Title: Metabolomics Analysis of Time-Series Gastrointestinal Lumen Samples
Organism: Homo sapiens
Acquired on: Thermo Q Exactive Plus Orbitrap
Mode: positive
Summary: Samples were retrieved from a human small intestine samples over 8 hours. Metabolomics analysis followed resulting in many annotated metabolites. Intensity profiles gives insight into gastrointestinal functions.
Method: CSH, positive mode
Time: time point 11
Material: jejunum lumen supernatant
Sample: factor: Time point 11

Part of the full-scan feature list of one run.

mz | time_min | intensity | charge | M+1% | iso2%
294.9401 | 11.21 | 4.9e5 | - | - | -
546.8332 | 11.21 | 1.3e5 | - | - | -
214.1506 | 11.22 | 5.5e5 | - | - | -
214.1061 | 11.22 | 5.4e5 | - | - | -
214.1439 | 11.22 | 3.7e5 | - | - | -
304.2622 | 11.22 | 1.5e5 | - | - | -
540.8916 | 11.22 | 6.6e5 | - | - | -
803.5464 | 11.22 | 2.1e5 | 1 | 68 | -
214.1198 | 11.22 | 1.6e5 | - | - | -
369.3514 | 11.22 | 1.3e5 | - | - | -
217.1056 | 11.23 | 2.2e5 | - | - | -
252.0468 | 11.23 | 2.1e5 | - | - | -
180.1026 | 11.23 | 1.6e5 | - | - | -
734.8260 | 11.23 | 1.2e5 | - | - | -
852.8043 | 11.25 | 1.8e5 | - | - | -
857.7601 | 11.25 | 1.8e5 | - | - | -
196.1598 | 11.25 | 1.7e5 | - | - | -
173.0792 | 11.25 | 1.4e5 | - | - | -
352.2474 | 11.25 | 1.3e5 | - | - | -
359.3284 | 11.25 | 1.2e5 | - | - | -
142.0044 | 11.27 | 4.3e5 | - | - | -
466.8868 | 11.27 | 1.7e5 | - | - | -
214.0646 | 11.27 | 1.7e5 | - | - | -
760.8251 | 11.27 | 1.4e5 | - | - | -
692.8371 | 11.28 | 2.4e5 | - | - | -
469.3308 | 11.28 | 1.7e5 | - | - | -
172.1339 | 11.28 | 1.5e5 | - | - | -
858.7642 | 11.28 | 1.4e5 | - | - | -
666.8384 | 11.28 | 1.3e5 | - | - | -
802.8153 | 11.28 | 1.3e5 | - | - | -
1052.8538 | 11.28 | 1.3e5 | - | - | -
227.9562 | 11.29 | 1.5e5 | - | - | -
198.1786 | 11.31 | 1.8e5 | - | - | -
218.1522 | 11.31 | 1.4e5 | - | - | -
210.0591 | 11.32 | 1.5e5 | - | - | -
214.0366 | 11.33 | 4.6e5 | - | - | -
142.0043 | 11.33 | 4.1e5 | - | - | -
675.6075 | 11.33 | 2.6e5 | 1 | 45 | -
125.1078 | 11.34 | 6.1e5 | - | - | -
1328.2269 | 11.34 | 5.5e5 | 1 | 91 | 33
